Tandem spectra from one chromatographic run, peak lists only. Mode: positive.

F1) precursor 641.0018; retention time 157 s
603.021|46
602.019|100
582.028|41

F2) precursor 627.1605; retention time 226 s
625.040|15
624.033|100
623.027|9
622.037|5
560.027|6
542.008|12
540.015|4
303.052|31

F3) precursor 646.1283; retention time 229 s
521.061|10
504.051|5
503.050|17
488.088|16
487.085|100
465.102|4
403.048|4
395.029|6
377.020|10
359.009|6
340.997|8
325.033|12
324.024|6
304.054|4
303.050|21
185.042|7

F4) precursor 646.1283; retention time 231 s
644.008|8
622.030|17
521.062|5
503.053|6
488.089|20
487.086|100
471.091|5
395.034|6
377.022|6
359.012|5
340.996|10
325.031|12
324.024|6
303.047|7
185.043|11

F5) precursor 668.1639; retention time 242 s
624.035|5
623.027|14
622.026|83
539.998|8
492.118|8
491.116|29
331.071|6
330.070|19
329.066|100
315.041|6
127.040|6

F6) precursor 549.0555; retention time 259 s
521.059|22
509.067|4
504.056|8
503.050|29
485.034|5
445.044|8
419.031|5
396.032|10
395.029|55
379.017|6
378.023|9
377.019|100
366.027|5
365.027|18
360.009|11
359.009|43
347.018|8
342.001|9
340.998|64
303.051|5
219.017|4
201.014|4

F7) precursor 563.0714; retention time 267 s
536.086|7
535.075|16
524.077|5
523.122|7
518.073|13
517.063|59
469.042|5
437.341|10
409.043|48
392.035|12
391.865|6
391.033|100
376.013|7
374.025|8
373.026|62
356.018|13
355.013|58
317.070|5
229.155|8
219.025|5
163.061|5
141.017|10
107.086|5
97.030|6

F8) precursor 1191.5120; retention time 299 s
1164.530|9
1163.513|9
1153.525|5
1152.512|8
1151.523|10
1148.517|7
1147.505|20
1146.507|60
1145.505|100
539.093|21

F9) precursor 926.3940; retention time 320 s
764.336|7
722.303|8
678.278|4
677.283|9
647.262|6
561.252|5
560.254|16
516.231|10
515.232|21
500.197|4
431.143|14
417.159|7
416.162|7
399.153|4
398.150|14
270.097|18
269.092|100
251.083|10
225.069|6
135.003|5

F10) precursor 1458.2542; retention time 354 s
998.465|9
997.471|22
982.504|9
981.499|14
960.523|8
959.520|10
635.414|9
617.406|11
601.397|6
600.401|11
599.394|27
581.381|8
443.384|6
442.377|33
441.373|100
425.368|7
424.367|27
423.364|83
405.351|11
339.095|16
321.082|8
247.204|5
217.192|5
203.179|6
163.059|20
159.028|7
145.049|11
141.016|12

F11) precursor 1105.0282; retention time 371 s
979.460|16
557.102|6
524.130|33
523.128|100
490.736|9
424.364|7
423.363|21
347.097|13
203.181|6
145.050|20

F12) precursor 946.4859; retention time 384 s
946.486|100
361.074|26

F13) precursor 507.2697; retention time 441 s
507.270|100
489.254|8
445.273|4
434.239|6
433.233|8
415.224|12
366.312|6
365.306|16
339.294|7
314.277|15
313.274|70
269.039|6
257.250|5
197.010|6
195.004|90
184.073|33
176.993|49
104.108|9
86.099|5

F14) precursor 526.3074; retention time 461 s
483.249|4
466.238|24
465.237|100
341.304|18
185.994|7
184.074|51
173.024|4
167.981|32
155.012|6
104.108|4

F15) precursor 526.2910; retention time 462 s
524.373|22
506.360|6
341.304|6
185.077|8
184.074|100
104.107|19

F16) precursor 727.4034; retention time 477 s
469.378|10
468.375|22
467.374|100
313.270|6
239.239|5
184.074|56
155.106|5
135.003|4
109.102|10

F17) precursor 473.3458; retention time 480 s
473.347|100
184.073|12
107.088|5

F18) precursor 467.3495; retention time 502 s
467.350|100
465.334|14
303.052|5
184.074|7
135.003|5

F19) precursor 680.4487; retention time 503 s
680.449|5
677.446|4
539.429|11
185.076|14
184.073|100

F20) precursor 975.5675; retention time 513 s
975.563|100
698.360|3
681.347|3
645.008|3
644.011|15
575.505|3
355.281|3
354.278|4
353.267|34
306.278|6
254.829|3
198.861|4
196.868|3

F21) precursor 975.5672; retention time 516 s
975.563|100
973.553|22
681.343|5
575.506|14
307.281|6
306.283|8

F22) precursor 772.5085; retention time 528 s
770.491|7
754.501|7
633.575|8
632.495|8
631.494|14
630.482|13
629.475|30
628.466|11
615.499|5
614.485|13
613.486|27
595.464|5
532.409|7
531.407|18
492.382|6
491.365|11
392.179|5
338.282|6
337.277|13
319.230|4
293.210|5
291.193|5
277.218|11
273.182|5
195.002|10
184.073|100
179.140|5
109.099|5

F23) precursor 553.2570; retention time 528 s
553.256|100
551.636|25
550.629|60
420.184|6
419.181|4
184.070|4

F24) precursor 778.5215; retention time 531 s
776.457|7
758.472|5
638.500|7
635.471|6
629.514|6
617.452|10
614.488|11
613.483|16
604.536|7
603.528|9
599.497|5
597.485|7
595.470|6
588.212|6
467.368|21
337.271|23
333.241|7
325.215|5
293.211|7
260.210|5
259.202|9
185.081|10
184.073|100
161.133|5
119.088|7

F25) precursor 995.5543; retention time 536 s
995.557|100
993.576|20
798.471|5

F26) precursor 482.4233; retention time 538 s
482.420|100
423.354|5
365.107|6
228.233|8
157.048|7
144.100|6
85.029|65
83.085|5

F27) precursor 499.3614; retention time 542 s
499.363|100
497.357|9
184.075|11
104.107|4

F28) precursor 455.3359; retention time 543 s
455.333|100
85.029|14
80.949|4

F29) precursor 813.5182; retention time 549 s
813.512|60
519.296|4
185.076|6
184.074|100
146.983|4

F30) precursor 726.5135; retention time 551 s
726.511|49
184.074|100

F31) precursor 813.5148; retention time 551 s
813.513|33
629.475|4
519.292|4
185.077|8
184.073|100
146.982|4

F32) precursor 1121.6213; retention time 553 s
1121.620|100
761.490|7
760.487|22

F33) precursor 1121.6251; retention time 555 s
1121.624|100
844.402|2
843.400|3
335.256|1

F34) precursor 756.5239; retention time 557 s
614.484|19
613.482|42
598.494|9
597.486|23
277.216|13
185.078|6
184.074|100
179.143|11

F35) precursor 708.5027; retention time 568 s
708.502|100
705.471|1
482.310|1
184.073|3

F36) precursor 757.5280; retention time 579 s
755.547|17
754.544|34
615.499|10
599.507|4
185.076|5
184.074|100

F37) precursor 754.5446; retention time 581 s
754.545|100
617.455|3
616.503|3
615.500|8
185.078|3
184.074|54
164.008|4

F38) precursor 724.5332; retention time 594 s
724.533|100
722.571|1
721.515|1
721.450|2
686.443|4
685.437|11
585.479|2
584.477|6
583.472|14
580.445|2
563.485|1
558.464|1
484.331|1
337.275|1
335.262|2
323.253|2
293.210|1
284.816|1
185.079|1
184.073|8
164.008|2
135.115|2
121.100|2
107.087|1

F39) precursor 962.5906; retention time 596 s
962.590|100
799.533|2
684.363|3
683.362|9
682.350|2
681.347|7

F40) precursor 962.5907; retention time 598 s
962.591|100
799.535|2
684.364|3
683.362|9
682.351|2
681.348|7

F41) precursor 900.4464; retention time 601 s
900.446|46
737.532|9
736.533|22
307.988|4
306.981|19
305.982|100
303.986|6
184.074|4
104.108|4

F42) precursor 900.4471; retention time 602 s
900.450|37
736.532|9
307.982|6
306.982|15
305.982|100
303.985|6
289.989|4
184.074|6
146.982|5
104.106|6

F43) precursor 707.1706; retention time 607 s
707.170|100
705.528|38
571.472|5
431.084|3
423.279|2
373.101|2
371.100|2
367.249|3
361.030|2
359.025|2
358.064|3
357.071|7
356.071|6
355.071|6
343.018|2
341.021|2
301.062|2
299.068|2
285.009|2
283.051|2
281.053|3
225.045|2
224.066|2
223.067|3
184.074|5

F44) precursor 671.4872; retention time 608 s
671.487|100
669.471|8
669.341|1
668.462|3
574.488|1
571.408|1
531.366|1
392.254|1
391.246|6
389.228|1
375.259|2
361.029|2
360.033|1
359.031|2
343.014|1
342.020|1
341.016|2
337.272|1
337.230|2
336.227|1
335.221|12
333.202|2
319.224|3
285.011|1
239.096|1
207.029|1
184.074|8
147.063|1

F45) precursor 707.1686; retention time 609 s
707.170|100
705.531|76
704.516|9
703.514|5
571.474|57
565.514|5
564.510|5
563.505|10
507.410|4
467.375|9
373.105|8
367.247|5
361.027|5
357.070|8
355.068|4
335.262|5
313.276|4
223.065|6
219.210|5
185.076|4
184.075|25
149.131|5
135.115|7
109.101|4
107.083|5

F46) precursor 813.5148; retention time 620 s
813.513|100
638.487|2
637.481|6
599.505|2
573.491|4
536.292|2
535.288|9
534.280|3
533.272|11
185.078|2
184.074|38

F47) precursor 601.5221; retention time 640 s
601.529|100
599.494|9
545.497|3
528.486|3
275.207|3
263.237|7
219.168|3
149.134|4
133.102|5
121.100|5
109.102|5
97.066|3
95.085|7
81.070|4

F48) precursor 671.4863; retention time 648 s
671.487|100
669.537|5
669.434|10
669.324|6
654.485|9
653.481|23
574.487|14
573.496|19
389.234|16
371.222|8
339.296|6
337.278|6
335.211|5
333.206|32
317.248|9
315.196|9
261.223|17
164.152|5
155.011|10
149.132|6
135.080|7

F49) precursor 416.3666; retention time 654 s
416.366|25
191.108|20
177.092|7
152.081|15
151.076|100
150.068|19

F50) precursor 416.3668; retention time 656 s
416.366|23
191.108|20
177.092|6
152.081|15
151.076|100
150.068|19

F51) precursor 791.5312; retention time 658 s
791.529|100
789.549|1
789.424|1
788.621|1
788.511|1
780.563|1
657.502|1
616.499|2
615.502|6
537.301|1
536.295|4
535.291|11
513.302|2
512.292|1
511.291|8
509.216|1
507.294|1
491.304|1
484.297|1
483.298|1
467.296|1
360.257|1
335.258|1
313.275|1
217.031|1
199.023|1
185.080|1
184.074|12

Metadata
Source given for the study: food metagenome
Mass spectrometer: maXis
Preparation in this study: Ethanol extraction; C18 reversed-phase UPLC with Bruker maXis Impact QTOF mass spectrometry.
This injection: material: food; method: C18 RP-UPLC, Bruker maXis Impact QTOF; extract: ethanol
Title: ONR - Human Diet - QTOF
Tags: food
